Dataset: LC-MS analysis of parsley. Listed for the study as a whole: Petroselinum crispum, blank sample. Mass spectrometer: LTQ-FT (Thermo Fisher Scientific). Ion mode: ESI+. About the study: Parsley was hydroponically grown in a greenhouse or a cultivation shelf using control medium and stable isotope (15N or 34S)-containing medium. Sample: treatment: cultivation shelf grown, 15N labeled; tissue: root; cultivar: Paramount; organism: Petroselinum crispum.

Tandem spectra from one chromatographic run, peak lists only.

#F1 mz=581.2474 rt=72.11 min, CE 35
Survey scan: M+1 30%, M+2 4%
563.355   1000 / 433.360   824 / 387.318   271 / 301.104   240 / 369.159   204 / 451.438   201 / 411.313   196 / 535.392   193 / 413.293   176 / 521.489   166 / 429.329   157 / 545.421   141 / 406.284   120 / 281.093   119

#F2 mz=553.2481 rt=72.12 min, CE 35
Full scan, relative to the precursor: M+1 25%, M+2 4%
405.273   1000 / 406.306   339 / 423.136   100 / 477.313   69 / 478.309   29 / 424.243   28 / 535.369   19 / 181.045   16 / 311.213   15 / 536.314   14 / 319.189   10

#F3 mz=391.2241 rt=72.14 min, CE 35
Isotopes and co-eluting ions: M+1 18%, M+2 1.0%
160.989   1000 / 373.243   158 / 142.994   100 / 185.072   78 / 114.965   54 / 197.052   39 / 162.117   33 / 261.201   32 / 131.020   23 / 363.436   22 / 374.356   19 / 215.158   17 / 325.255   16 / 227.178   14

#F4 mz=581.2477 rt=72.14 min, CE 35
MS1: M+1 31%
563.481   1000 / 433.287   746 / 387.337   295 / 301.226   269 / 369.256   240 / 451.358   229 / 429.344   205 / 535.426   193 / 562.554   193 / 413.356   192 / 521.078   174 / 545.478   165 / 411.211   158 / 393.263   151

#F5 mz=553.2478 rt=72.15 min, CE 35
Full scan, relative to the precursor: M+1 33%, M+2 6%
405.296   1000 / 406.323   338 / 423.166   115 / 477.302   80 / 180.969   27 / 478.370   26 / 535.400   24 / 424.300   20 / 311.161   17 / 277.084   11 / 536.407   10

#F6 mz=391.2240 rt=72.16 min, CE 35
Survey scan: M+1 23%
161.037   1000 / 373.199   135 / 142.935   114 / 184.998   83 / 115.040   71 / 197.037   33 / 160.040   28 / 215.074   20 / 131.040   20 / 363.315   17 / 325.349   16 / 261.314   15 / 345.270   12 / 355.299   11

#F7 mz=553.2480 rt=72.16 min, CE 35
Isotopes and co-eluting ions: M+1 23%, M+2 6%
405.258   1000 / 477.259   80 / 423.286   69 / 535.303   24 / 181.080   13 / 406.167   12 / 311.184   11

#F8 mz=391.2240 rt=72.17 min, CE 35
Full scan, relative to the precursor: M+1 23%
160.996   1000 / 162.022   127 / 373.238   125 / 142.971   110 / 185.071   80 / 374.352   64 / 114.991   63 / 197.149   35 / 261.232   32 / 131.029   22 / 144.042   17 / 215.087   16 / 345.289   16 / 186.167   16

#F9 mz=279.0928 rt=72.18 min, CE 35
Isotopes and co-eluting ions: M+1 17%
201.030   1000 / 219.206   79 / 202.115   50 / 261.199   19 / 235.060   17 / 193.048   10 / 221.139   10

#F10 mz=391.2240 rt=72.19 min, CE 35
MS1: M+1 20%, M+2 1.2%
160.986   1000 / 373.242   130 / 143.064   107 / 185.115   83 / 115.045   62 / 197.132   40 / 130.975   18 / 215.155   16 / 227.187   12 / 345.317   12 / 325.353   12 / 363.436   11

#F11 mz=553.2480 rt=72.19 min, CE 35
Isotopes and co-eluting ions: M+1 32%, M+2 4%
405.309   1000 / 477.304   79 / 423.307   67 / 535.395   28 / 422.696   20 / 180.987   15 / 406.336   12 / 319.173   11 / 311.220   11

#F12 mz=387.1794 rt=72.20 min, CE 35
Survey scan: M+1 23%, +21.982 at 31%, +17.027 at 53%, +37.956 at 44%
281.175   1000 / 263.083   557 / 127.050   396 / 119.032   332 / 265.186   325 / 369.419   248 / 144.987   206 / 233.109   195 / 245.099   168 / 326.287   95 / 137.004   94 / 223.155   73 / 327.276   70 / 314.284   67

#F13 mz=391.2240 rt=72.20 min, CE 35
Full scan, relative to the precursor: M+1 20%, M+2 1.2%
161.000   1000 / 162.035   130 / 373.252   115 / 142.914   106 / 185.024   79 / 374.309   68 / 115.065   53 / 197.032   41 / 130.993   28 / 261.266   26 / 144.009   17 / 363.411   15 / 215.104   12 / 186.052   11

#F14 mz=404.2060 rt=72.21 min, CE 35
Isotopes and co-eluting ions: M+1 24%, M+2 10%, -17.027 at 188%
387.308   1000 / 341.406   87 / 385.226   71 / 395.294   46 / 376.358   39 / 281.154   37 / 355.226   36 / 373.299   27 / 375.318   25 / 273.155   23 / 358.397   23 / 359.256   20 / 212.151   20 / 305.282   20

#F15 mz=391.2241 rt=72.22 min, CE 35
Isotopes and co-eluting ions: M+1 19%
160.946   1000 / 373.282   118 / 143.024   92 / 185.166   66 / 115.014   47 / 197.117   34 / 131.046   23 / 215.151   18 / 261.320   16 / 149.010   15 / 345.366   12 / 363.368   12

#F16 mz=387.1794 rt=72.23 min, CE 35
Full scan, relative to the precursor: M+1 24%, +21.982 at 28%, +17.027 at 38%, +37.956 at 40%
281.093   1000 / 263.101   585 / 119.011   428 / 126.986   408 / 265.230   328 / 369.280   291 / 232.966   192 / 145.033   184 / 245.086   133 / 368.409   110 / 137.098   86 / 235.127   55 / 341.394   54 / 203.134   52

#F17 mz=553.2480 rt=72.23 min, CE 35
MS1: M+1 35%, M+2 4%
405.245   1000 / 477.344   75 / 423.231   72 / 535.278   24 / 180.965   17 / 422.486   14 / 319.257   12 / 406.232   12 / 311.262   11

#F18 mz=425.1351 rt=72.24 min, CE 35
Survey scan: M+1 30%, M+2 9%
406.314   1000 / 407.353   614 / 388.476   246 / 295.355   106 / 365.370   104 / 281.094   80 / 402.301   72 / 334.245   67 / 389.335   65 / 237.054   63 / 227.046   62 / 396.368   62 / 265.271   57 / 392.402   56

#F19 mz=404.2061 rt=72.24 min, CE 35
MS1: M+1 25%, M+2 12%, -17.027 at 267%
387.207   1000 / 385.399   52 / 212.060   24 / 376.248   23 / 273.142   19 / 343.399   18 / 275.089   15 / 340.198   13 / 313.147   12 / 363.084   12 / 369.429   12 / 274.200   12 / 358.244   10 / 357.230   10

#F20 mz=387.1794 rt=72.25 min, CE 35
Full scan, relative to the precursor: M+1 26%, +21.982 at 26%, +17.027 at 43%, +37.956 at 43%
281.161   1000 / 263.058   649 / 265.140   425 / 127.058   391 / 119.016   380 / 233.106   198 / 245.140   173 / 145.065   153 / 137.058   109 / 368.820   85 / 203.065   39 / 223.149   33 / 235.045   32 / 239.194   20

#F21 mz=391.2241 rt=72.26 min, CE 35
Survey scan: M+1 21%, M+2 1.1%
160.952   1000 / 373.346   102 / 142.982   99 / 184.981   77 / 114.986   50 / 372.661   28 / 131.033   27 / 197.037   21 / 149.053   20 / 363.348   16 / 325.335   14 / 227.164   13 / 215.112   12

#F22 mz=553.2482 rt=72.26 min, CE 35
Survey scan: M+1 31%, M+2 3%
405.311   1000 / 477.242   94 / 423.247   70 / 535.463   24 / 181.077   17 / 311.097   10

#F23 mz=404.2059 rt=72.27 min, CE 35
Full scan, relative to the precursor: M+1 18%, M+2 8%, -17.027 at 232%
387.047   1000 / 385.320   35 / 341.325   26 / 395.274   22 / 369.147   15 / 357.414   11 / 212.022   11 / 281.179   11

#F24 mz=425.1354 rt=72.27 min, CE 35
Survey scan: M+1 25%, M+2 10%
406.249   1000 / 407.387   829 / 281.182   234 / 388.359   201 / 415.314   201 / 397.137   195 / 395.256   165 / 311.155   143 / 393.438   136 / 367.209   122 / 251.273   121 / 377.265   116 / 317.111   107 / 282.079   100

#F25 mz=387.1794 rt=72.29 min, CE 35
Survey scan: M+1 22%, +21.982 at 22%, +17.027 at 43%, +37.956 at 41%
281.117   1000 / 263.118   589 / 126.955   446 / 265.144   362 / 118.955   323 / 369.284   241 / 245.129   208 / 233.156   178 / 137.098   113 / 144.949   106 / 223.113   68 / 203.136   52 / 221.005   36 / 235.059   29

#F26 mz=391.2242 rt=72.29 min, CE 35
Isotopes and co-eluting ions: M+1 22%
160.968   1000 / 373.198   140 / 143.048   96 / 185.074   83 / 114.967   60 / 197.114   30 / 130.974   29 / 261.291   20 / 148.993   15 / 363.377   15 / 215.096   10 / 227.123   10

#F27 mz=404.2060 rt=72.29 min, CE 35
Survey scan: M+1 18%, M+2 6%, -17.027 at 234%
387.103   1000 / 385.259   28 / 369.383   17 / 341.345   17 / 273.326   13 / 267.116   13 / 281.116   12

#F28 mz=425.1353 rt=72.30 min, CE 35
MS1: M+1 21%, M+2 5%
406.276   1000 / 407.293   560 / 388.251   208 / 396.431   161 / 378.827   139 / 397.184   99 / 363.766   89 / 351.415   67 / 335.107   65 / 175.110   63 / 293.293   62 / 267.295   62 / 379.440   61 / 383.299   61

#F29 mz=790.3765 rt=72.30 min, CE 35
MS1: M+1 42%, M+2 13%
771.620   1000 / 688.562   662 / 754.927   532 / 694.505   471 / 687.554   364 / 731.750   349 / 790.381   290 / 524.277   278 / 530.411   263 / 436.276   254 / 762.665   227 / 393.390   214 / 607.418   207 / 324.133   203

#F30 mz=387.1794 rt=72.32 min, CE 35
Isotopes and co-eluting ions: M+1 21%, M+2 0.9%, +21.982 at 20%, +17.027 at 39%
281.146   1000 / 263.059   597 / 127.017   458 / 265.074   375 / 118.937   349 / 232.991   228 / 245.087   202 / 144.983   138 / 137.054   126 / 368.852   89 / 203.121   65 / 185.090   43 / 223.232   35 / 325.917   31

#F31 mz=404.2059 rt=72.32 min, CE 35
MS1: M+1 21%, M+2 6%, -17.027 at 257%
387.100   1000 / 385.446   26 / 369.290   17

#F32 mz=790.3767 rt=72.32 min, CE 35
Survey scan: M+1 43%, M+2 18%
771.791   1000 / 720.778   884 / 757.737   864 / 753.595   766 / 770.042   614 / 754.582   578 / 669.490   437 / 773.721   428 / 547.556   425 / 617.535   386 / 746.749   383 / 372.109   367 / 772.874   348 / 690.715   311

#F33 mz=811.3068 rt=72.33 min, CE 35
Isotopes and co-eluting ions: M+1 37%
457.462   1000 / 779.456   909 / 441.416   376 / 793.421   364 / 599.076   342 / 775.337   301 / 792.272   286 / 783.436   242 / 736.512   237 / 767.361   222 / 427.136   195 / 649.658   184 / 455.174   168 / 774.656   145

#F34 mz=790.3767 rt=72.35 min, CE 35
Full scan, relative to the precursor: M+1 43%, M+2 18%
773.374   1000 / 565.719   389 / 774.273   296 / 760.584   282 / 741.568   266 / 766.459   237 / 731.826   231 / 404.311   219 / 621.459   163 / 713.958   146 / 465.330   119 / 727.095   115 / 653.307   115 / 523.172   114

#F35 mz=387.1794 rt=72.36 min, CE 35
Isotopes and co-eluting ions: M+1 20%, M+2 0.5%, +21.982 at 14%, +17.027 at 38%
281.117   1000 / 263.091   603 / 126.959   505 / 265.180   412 / 119.031   249 / 369.247   183 / 232.967   168 / 137.087   129 / 245.129   103 / 145.046   100 / 203.057   88 / 223.212   40 / 156.959   32 / 283.014   22

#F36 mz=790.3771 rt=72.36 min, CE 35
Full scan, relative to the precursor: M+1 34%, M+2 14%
772.616   1000 / 771.628   878 / 293.361   539 / 730.527   478 / 745.765   463 / 727.442   386 / 704.456   362 / 522.584   293 / 732.085   269 / 419.417   258 / 374.357   250 / 638.065   227 / 642.378   224 / 311.171   207

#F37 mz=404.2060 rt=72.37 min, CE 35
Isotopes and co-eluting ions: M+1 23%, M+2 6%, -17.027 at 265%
387.111   1000 / 369.318   20 / 385.345   13 / 281.130   12

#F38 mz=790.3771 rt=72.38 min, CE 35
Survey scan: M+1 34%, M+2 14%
773.421   1000 / 772.728   757 / 740.042   640 / 769.088   492 / 605.544   475 / 661.311   410 / 714.800   319 / 593.173   268 / 291.161   264 / 539.029   261 / 670.458   244 / 767.870   242 / 575.314   235 / 515.120   229

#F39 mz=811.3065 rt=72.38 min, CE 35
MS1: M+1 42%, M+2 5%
779.563   1000 / 778.745   689 / 792.964   583 / 427.495   473 / 730.610   424 / 793.645   359 / 456.930   304 / 457.690   290 / 425.216   257 / 685.196   230 / 766.757   215 / 748.477   183 / 711.571   175 / 601.142   172

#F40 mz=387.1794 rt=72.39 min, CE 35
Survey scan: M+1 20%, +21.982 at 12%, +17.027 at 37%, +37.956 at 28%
281.154   1000 / 263.019   458 / 118.950   407 / 126.937   346 / 265.135   295 / 145.020   176 / 233.043   174 / 369.172   137 / 244.993   121 / 136.934   82 / 223.099   40 / 203.206   37 / 214.832   34 / 340.324   26

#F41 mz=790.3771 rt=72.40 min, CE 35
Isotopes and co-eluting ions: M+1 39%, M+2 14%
757.826   1000 / 772.882   813 / 746.528   780 / 772.264   709 / 747.660   543 / 656.544   448 / 723.962   447 / 511.531   442 / 743.808   429 / 660.397   400 / 732.026   386 / 563.172   353 / 670.773   304 / 436.193   283

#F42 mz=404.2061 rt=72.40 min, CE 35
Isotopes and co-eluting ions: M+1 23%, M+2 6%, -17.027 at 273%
387.100   1000 / 369.372   18 / 385.318   15 / 281.216   13

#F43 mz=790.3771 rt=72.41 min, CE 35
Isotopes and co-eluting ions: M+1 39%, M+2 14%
773.101   1000 / 773.917   539 / 477.414   505 / 578.984   486 / 675.456   364 / 776.736   287 / 774.946   276 / 325.190   275 / 479.551   237 / 745.689   228 / 597.375   227 / 726.716   225 / 435.500   222 / 588.872   221

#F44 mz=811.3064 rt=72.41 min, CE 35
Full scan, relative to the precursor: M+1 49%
793.602   1000 / 779.472   924 / 792.686   543 / 457.428   321 / 441.529   255 / 427.334   245 / 551.407   242 / 661.779   215 / 688.436   202 / 736.994   190 / 431.311   190 / 530.390   172 / 383.328   165 / 715.565   164

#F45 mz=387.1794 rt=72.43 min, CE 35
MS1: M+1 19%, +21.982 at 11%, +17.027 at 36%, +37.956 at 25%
281.048   1000 / 263.152   501 / 126.983   386 / 265.214   299 / 119.026   298 / 233.083   208 / 245.098   167 / 369.147   153 / 145.023   143 / 137.012   139 / 173.019   54 / 203.018   42 / 326.350   41 / 221.009   38

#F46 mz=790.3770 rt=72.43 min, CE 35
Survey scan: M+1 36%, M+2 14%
771.685   1000 / 781.845   454 / 772.495   439 / 754.393   376 / 762.354   312 / 651.736   282 / 527.069   216 / 775.797   211 / 462.499   207 / 547.142   188 / 689.822   181 / 529.347   171 / 436.389   171 / 284.223   167

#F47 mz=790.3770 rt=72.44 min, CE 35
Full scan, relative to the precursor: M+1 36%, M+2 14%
773.506   1000 / 772.774   553 / 553.157   385 / 628.330   319 / 643.424   314 / 730.378   312 / 491.787   301 / 555.551   280 / 661.420   255 / 674.441   251 / 648.369   245 / 685.208   240 / 764.692   236 / 671.333   222

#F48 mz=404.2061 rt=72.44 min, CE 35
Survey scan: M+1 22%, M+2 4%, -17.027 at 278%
387.141   1000 / 369.309   19 / 385.452   13 / 281.171   12

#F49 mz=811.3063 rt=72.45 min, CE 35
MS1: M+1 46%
779.603   1000 / 792.506   589 / 793.573   555 / 427.360   508 / 619.637   183 / 323.227   181 / 536.245   174 / 750.884   167 / 801.620   164 / 716.675   157 / 783.163   153 / 425.205   150 / 616.575   126 / 565.454   123

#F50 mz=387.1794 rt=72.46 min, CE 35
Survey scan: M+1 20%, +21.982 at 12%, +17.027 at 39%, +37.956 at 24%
281.190   1000 / 263.055   585 / 126.953   469 / 118.958   428 / 265.125   384 / 233.064   250 / 245.019   130 / 369.366   115 / 145.014   106 / 136.991   106 / 283.202   38 / 221.190   31 / 340.684   27 / 173.215   23

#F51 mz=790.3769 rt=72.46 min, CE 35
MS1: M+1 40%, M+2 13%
713.706   1000 / 685.490   526 / 660.417   523 / 522.261   495 / 700.798   494 / 629.904   473 / 745.165   434 / 775.259   422 / 540.563   342 / 670.827   338 / 670.139   323 / 333.293   307 / 772.458   306 / 684.289   300

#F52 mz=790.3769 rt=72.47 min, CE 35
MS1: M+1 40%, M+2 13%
773.478   1000 / 747.608   257 / 735.801   251 / 664.516   186 / 709.258   172 / 532.398   160 / 754.753   159 / 674.491   156 / 702.813   152 / 490.578   151 / 763.455   146 / 671.347   144 / 435.028   114 / 581.614   108

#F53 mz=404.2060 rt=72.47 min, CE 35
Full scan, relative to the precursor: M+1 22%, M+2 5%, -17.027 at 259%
387.086   1000 / 369.367   22 / 385.437   16 / 281.128   13

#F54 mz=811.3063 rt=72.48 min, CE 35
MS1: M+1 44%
793.576   1000 / 792.564   788 / 779.779   446 / 730.489   350 / 457.504   340 / 765.762   303 / 615.537   302 / 778.828   271 / 667.266   267 / 427.336   216 / 767.764   192 / 753.356   191 / 679.405   167 / 435.403   151

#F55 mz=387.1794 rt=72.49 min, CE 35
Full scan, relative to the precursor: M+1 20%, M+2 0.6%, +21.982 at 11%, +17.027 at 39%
281.113   1000 / 263.091   618 / 265.180   443 / 127.054   427 / 119.047   317 / 233.105   242 / 245.084   197 / 137.035   133 / 144.949   122 / 369.383   118 / 203.108   71 / 223.121   42 / 283.266   23 / 327.350   23

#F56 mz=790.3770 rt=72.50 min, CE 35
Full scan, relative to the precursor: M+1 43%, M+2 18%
772.593   1000 / 771.517   946 / 768.589   523 / 698.666   475 / 484.099   412 / 684.262   371 / 367.293   361 / 547.383   354 / 669.460   341 / 764.568   325 / 620.336   265 / 584.293   222 / 691.565   204 / 548.200   204

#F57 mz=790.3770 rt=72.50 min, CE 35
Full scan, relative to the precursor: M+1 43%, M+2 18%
773.764   1000 / 773.030   920 / 746.635   449 / 747.794   388 / 632.575   302 / 494.958   220 / 603.510   212 / 759.731   190 / 727.788   186 / 461.360   164 / 691.462   160 / 711.550   146 / 760.733   139 / 744.011   138

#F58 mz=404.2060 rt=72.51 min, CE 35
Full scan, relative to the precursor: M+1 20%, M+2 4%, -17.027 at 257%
387.107   1000 / 369.324   21 / 385.450   12 / 281.170   11

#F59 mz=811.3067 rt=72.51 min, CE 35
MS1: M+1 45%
793.567   1000 / 779.679   581 / 565.314   524 / 775.821   449 / 767.085   442 / 427.341   391 / 768.004   358 / 663.362   357 / 338.357   355 / 736.878   301 / 792.419   300 / 727.332   290 / 662.366   288 / 643.405   277

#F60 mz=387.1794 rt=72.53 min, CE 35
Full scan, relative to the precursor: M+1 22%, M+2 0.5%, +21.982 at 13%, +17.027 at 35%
281.159   1000 / 263.077   658 / 127.015   505 / 118.956   370 / 265.196   310 / 233.093   208 / 369.246   205 / 245.150   177 / 137.073   154 / 145.031   116 / 203.062   55 / 185.214   23 / 223.223   22 / 172.881   20

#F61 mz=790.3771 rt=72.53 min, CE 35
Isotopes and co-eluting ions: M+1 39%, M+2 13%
771.582   1000 / 597.120   703 / 772.490   642 / 360.988   460 / 607.716   284 / 762.094   274 / 547.484   231 / 660.435   227 / 329.406   217 / 670.052   205 / 641.573   202 / 704.581   199 / 773.265   168 / 343.299   161

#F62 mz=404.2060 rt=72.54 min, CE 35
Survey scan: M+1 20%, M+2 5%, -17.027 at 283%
387.099   1000 / 369.228   18 / 385.187   17 / 281.198   17

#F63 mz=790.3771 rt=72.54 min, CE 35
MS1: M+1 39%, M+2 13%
773.499   1000 / 679.092   548 / 523.088   522 / 733.593   486 / 772.309   467 / 729.315   434 / 625.576   269 / 508.399   257 / 747.618   240 / 674.289   237 / 686.591   235 / 639.480   202 / 776.385   189 / 753.646   177

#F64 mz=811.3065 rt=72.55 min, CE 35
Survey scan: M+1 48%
779.699   1000 / 793.611   868 / 739.308   441 / 681.494   371 / 643.301   369 / 792.725   313 / 783.418   312 / 424.999   309 / 778.955   306 / 457.478   302 / 621.546   295 / 348.661   282 / 254.051   276 / 310.977   217

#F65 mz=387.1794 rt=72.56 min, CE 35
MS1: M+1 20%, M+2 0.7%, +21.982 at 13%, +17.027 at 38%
281.176   1000 / 262.978   577 / 119.056   374 / 126.976   340 / 265.159   287 / 245.014   189 / 369.308   186 / 233.143   177 / 145.002   121 / 137.019   121 / 203.043   31 / 223.106   31 / 283.174   24 / 221.058   21

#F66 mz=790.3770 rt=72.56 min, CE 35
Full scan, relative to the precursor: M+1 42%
771.301   1000 / 772.510   942 / 744.081   663 / 722.045   445 / 753.409   419 / 613.819   406 / 541.348   382 / 757.622   370 / 781.054   353 / 597.797   338 / 463.540   333 / 491.401   286 / 367.252   286 / 746.608   286

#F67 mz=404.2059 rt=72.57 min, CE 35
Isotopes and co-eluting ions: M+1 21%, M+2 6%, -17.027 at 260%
387.266   1000 / 369.257   27 / 385.226   24 / 281.216   13 / 266.994   10

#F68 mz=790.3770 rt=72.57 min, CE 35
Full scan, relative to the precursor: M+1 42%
773.611   1000 / 731.115   330 / 747.478   322 / 759.655   190 / 406.367   186 / 513.553   183 / 659.765   181 / 744.663   175 / 751.866   162 / 467.525   158 / 425.261   148 / 547.553   135 / 734.619   128 / 429.355   124

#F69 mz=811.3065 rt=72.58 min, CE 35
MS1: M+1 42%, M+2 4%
779.547   1000 / 793.628   922 / 792.711   638 / 553.449   368 / 789.280   350 / 483.975   328 / 709.201   306 / 371.179   287 / 588.227   277 / 621.604   258 / 764.813   257 / 707.534   225 / 722.727   224 / 630.575   217

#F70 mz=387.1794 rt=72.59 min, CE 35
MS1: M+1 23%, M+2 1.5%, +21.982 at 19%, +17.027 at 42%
281.082   1000 / 263.157   561 / 127.035   393 / 119.056   363 / 233.058   255 / 265.187   246 / 245.087   193 / 369.327   188 / 145.020   107 / 137.073   100 / 202.985   76 / 368.453   70 / 223.203   42 / 326.397   29

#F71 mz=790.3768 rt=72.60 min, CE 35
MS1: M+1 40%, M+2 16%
771.484   1000 / 772.365   661 / 753.678   298 / 746.615   289 / 715.436   214 / 614.618   196 / 624.294   188 / 768.247   181 / 396.479   173 / 545.686   142 / 241.252   141 / 315.307   134 / 544.656   132 / 518.030   129

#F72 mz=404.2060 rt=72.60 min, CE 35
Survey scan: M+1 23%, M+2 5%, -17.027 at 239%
387.103   1000 / 385.343   17 / 369.241   16 / 341.410   12 / 281.060   12 / 267.068   11

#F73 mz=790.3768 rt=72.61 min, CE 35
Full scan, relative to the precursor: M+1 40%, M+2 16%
772.732   1000 / 753.817   591 / 773.754   508 / 763.569   323 / 747.721   307 / 746.852   287 / 692.946   285 / 759.238   278 / 445.360   216 / 530.246   214 / 745.083   212 / 629.354   202 / 755.094   199 / 635.668   182

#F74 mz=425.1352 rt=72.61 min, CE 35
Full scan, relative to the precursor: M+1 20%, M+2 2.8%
379.329   1000 / 407.344   891 / 227.136   437 / 406.313   277 / 149.076   144 / 389.425   102 / 277.301   79 / 131.055   69 / 157.123   64 / 378.393   57 / 351.389   51 / 361.269   39 / 175.039   32 / 295.235   31

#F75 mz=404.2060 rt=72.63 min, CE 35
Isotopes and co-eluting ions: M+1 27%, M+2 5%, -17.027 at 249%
387.097   1000 / 385.215   27 / 369.223   19 / 281.126   13

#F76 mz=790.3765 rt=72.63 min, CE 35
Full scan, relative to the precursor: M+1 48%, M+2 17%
771.584   1000 / 772.616   476 / 767.732   340 / 552.664   230 / 753.678   218 / 704.992   218 / 570.008   181 / 659.304   150 / 570.922   143 / 408.219   141 / 773.360   140 / 641.427   136 / 586.476   130 / 553.481   128

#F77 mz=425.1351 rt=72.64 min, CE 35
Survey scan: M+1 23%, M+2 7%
379.307   1000 / 407.401   945 / 227.136   425 / 406.262   359 / 149.044   225 / 389.377   102 / 131.061   91 / 378.323   89 / 365.368   76 / 279.310   69 / 361.434   55 / 388.291   54 / 409.475   52 / 259.267   48

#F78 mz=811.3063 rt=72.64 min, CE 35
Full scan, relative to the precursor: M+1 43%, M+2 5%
793.339   1000 / 779.600   761 / 553.495   534 / 655.965   286 / 643.558   271 / 775.613   217 / 565.530   195 / 748.801   192 / 426.495   165 / 626.520   143 / 659.297   141 / 457.282   139 / 424.659   137 / 802.583   137

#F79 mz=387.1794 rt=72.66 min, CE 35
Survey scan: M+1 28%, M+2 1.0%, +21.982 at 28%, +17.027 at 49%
281.082   1000 / 263.077   694 / 126.937   481 / 265.144   357 / 118.952   329 / 233.019   219 / 369.280   176 / 245.155   148 / 144.979   119 / 136.886   112 / 326.379   85 / 203.135   73 / 340.412   71 / 324.390   26

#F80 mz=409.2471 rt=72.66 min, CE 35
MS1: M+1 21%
373.281   1000 / 391.310   773 / 261.212   89 / 390.425   79 / 327.315   71 / 345.319   40 / 279.112   39 / 289.114   37 / 363.417   30 / 355.344   28 / 197.004   20 / 233.072   17 / 130.991   15 / 149.024   12

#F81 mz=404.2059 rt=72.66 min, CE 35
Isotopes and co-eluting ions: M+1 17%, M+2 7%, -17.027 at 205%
387.161   1000 / 341.375   42 / 385.341   34 / 395.439   24 / 369.329   19 / 281.250   16 / 263.095   12 / 375.190   11 / 267.178   11

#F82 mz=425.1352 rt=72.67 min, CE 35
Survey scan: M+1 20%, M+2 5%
379.358   1000 / 407.378   851 / 227.132   289 / 406.361   180 / 149.051   167 / 378.304   130 / 131.000   92 / 389.301   92 / 388.302   65 / 365.374   49 / 175.076   48 / 277.240   46 / 371.188   46 / 352.027   45

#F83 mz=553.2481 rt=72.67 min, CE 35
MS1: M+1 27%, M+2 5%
405.281   1000 / 477.393   75 / 423.257   56 / 535.371   31 / 181.069   15 / 319.276   13 / 311.159   11

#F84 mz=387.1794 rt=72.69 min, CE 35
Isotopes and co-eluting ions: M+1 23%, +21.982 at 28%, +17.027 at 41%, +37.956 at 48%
281.123   1000 / 263.069   576 / 127.005   417 / 265.186   342 / 119.017   316 / 232.999   238 / 369.428   214 / 296.285   192 / 144.949   121 / 245.194   97 / 203.135   77 / 137.068   76 / 185.115   60 / 341.337   53

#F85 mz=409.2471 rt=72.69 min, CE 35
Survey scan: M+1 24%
373.314   1000 / 391.293   748 / 261.309   110 / 327.297   73 / 345.228   40 / 279.313   37 / 355.258   33 / 363.337   33 / 289.221   25 / 381.395   23 / 197.112   16 / 209.075   14 / 233.059   13 / 229.151   12

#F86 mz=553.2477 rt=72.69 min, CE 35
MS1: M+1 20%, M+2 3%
405.311   1000 / 477.294   80 / 423.286   63 / 535.316   32 / 181.013   19 / 311.074   16 / 319.147   11 / 406.409   10

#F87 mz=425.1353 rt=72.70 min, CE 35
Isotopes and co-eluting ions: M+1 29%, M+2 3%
407.299   1000 / 379.358   967 / 227.161   472 / 406.282   309 / 149.033   195 / 389.289   108 / 131.000   91 / 277.201   87 / 175.052   68 / 361.218   67 / 388.302   40 / 371.279   32 / 245.053   32 / 343.384   29

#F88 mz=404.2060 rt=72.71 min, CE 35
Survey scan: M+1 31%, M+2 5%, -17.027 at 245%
387.242   1000 / 386.395   157 / 385.247   79 / 341.334   45 / 273.240   35 / 376.394   29 / 369.226   28 / 375.311   26 / 197.111   20 / 281.159   19 / 357.274   17 / 368.250   14 / 358.407   13

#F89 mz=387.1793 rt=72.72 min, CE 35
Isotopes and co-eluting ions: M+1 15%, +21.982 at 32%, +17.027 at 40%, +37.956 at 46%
281.155   1000 / 263.126   535 / 127.081   397 / 265.123   384 / 118.989   323 / 369.359   323 / 296.318   291 / 233.117   212 / 245.137   169 / 145.060   113 / 137.077   98 / 326.399   71 / 378.021   70 / 223.092   64

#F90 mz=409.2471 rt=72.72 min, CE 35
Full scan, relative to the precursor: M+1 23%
373.301   1000 / 391.206   852 / 261.283   112 / 327.274   73 / 345.330   40 / 355.364   34 / 363.265   33 / 279.293   32 / 197.208   15 / 229.141   14 / 131.107   14 / 381.460   13 / 243.251   12 / 289.177   12

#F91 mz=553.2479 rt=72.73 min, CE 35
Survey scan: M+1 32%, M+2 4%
405.300   1000 / 423.129   90 / 477.334   72 / 404.264   48 / 535.500   30 / 534.552   12 / 319.282   12 / 181.045   12 / 311.191   11 / 406.423   10
